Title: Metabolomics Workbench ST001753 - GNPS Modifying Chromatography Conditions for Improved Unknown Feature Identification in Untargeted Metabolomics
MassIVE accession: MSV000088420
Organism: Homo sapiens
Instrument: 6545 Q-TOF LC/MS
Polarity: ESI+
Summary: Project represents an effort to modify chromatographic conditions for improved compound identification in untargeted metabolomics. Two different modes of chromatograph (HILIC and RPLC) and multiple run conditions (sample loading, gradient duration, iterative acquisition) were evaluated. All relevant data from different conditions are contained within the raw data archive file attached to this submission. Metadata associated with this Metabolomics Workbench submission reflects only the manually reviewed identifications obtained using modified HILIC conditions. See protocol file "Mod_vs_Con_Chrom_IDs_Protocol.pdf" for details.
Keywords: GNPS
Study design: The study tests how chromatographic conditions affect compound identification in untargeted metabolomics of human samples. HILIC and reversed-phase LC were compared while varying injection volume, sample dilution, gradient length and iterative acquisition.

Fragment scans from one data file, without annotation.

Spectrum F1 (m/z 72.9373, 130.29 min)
high, >50% | 45.0340	55.9343	72.9371
mid, 15-50% | 41.0391	44.0496	46.0646
low, <15% | 42.0431	44.0125	53.7394

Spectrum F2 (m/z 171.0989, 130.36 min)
high, >50% | 98.9601
mid, 15-50% | 52.9466	55.0533	73.0399	96.9345	99.0781	141.0628	144.0737
low, <15% | 144.1017

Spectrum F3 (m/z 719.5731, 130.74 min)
high, >50% | 719.5724
low, <15% | 89.0596	351.2249	441.2900	447.9056	468.2007	571.8014	605.8333	673.3392	703.3968

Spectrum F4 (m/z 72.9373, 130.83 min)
high, >50% | 44.0499	55.9349	72.9376
mid, 15-50% | 42.0343	57.0560
low, <15% | 41.0379	43.0536	45.0340	45.0513

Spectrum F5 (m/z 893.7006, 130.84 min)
high, >50% | 893.6970
low, <15% | 74.0960	200.9498	226.9504	520.8486	623.4415	782.5542	825.6417

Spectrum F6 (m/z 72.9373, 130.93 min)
high, >50% | 72.9376
mid, 15-50% | 45.0332	55.9345
low, <15% | 41.0385	42.0334	43.0175	44.0496	46.0654	57.0578	70.0638

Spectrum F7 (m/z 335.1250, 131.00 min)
high, >50% | 335.1243
mid, 15-50% | 64.9778	88.0746	91.0532
low, <15% | 46.0649	134.0318	139.0335	211.8742	289.7815	290.9578

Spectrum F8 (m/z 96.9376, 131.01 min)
high, >50% | 46.9879
mid, 15-50% | 54.0470	77.0407	82.0399
low, <15% | 47.0129	77.0768

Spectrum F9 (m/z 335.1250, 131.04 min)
high, >50% | 335.1258
mid, 15-50% | 59.0501	91.0550	223.1263
low, <15% | 55.0554	57.0682	59.0818	166.8730	184.8854	227.0019	228.9770	269.8862	299.2480	303.9072

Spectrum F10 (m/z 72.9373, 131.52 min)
high, >50% | 42.0343	44.0497	45.0333	55.9349	72.9373
mid, 15-50% | 41.0384	56.0495	57.0567	58.0241	70.0644
low, <15% | 43.0172	44.0119	45.0530	55.0554

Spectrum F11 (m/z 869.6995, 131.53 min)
high, >50% | 869.6965
low, <15% | 226.9529	311.9236	383.9119	530.8657	612.4772	665.7639	734.8261	772.7922	773.4419	815.8672	837.6138	851.2374

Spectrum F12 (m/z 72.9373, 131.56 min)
high, >50% | 72.9373
mid, 15-50% | 45.0341	55.9348
low, <15% | 41.0381	41.2143	43.0171	45.0162	49.0591	55.0408	56.0348	56.0583
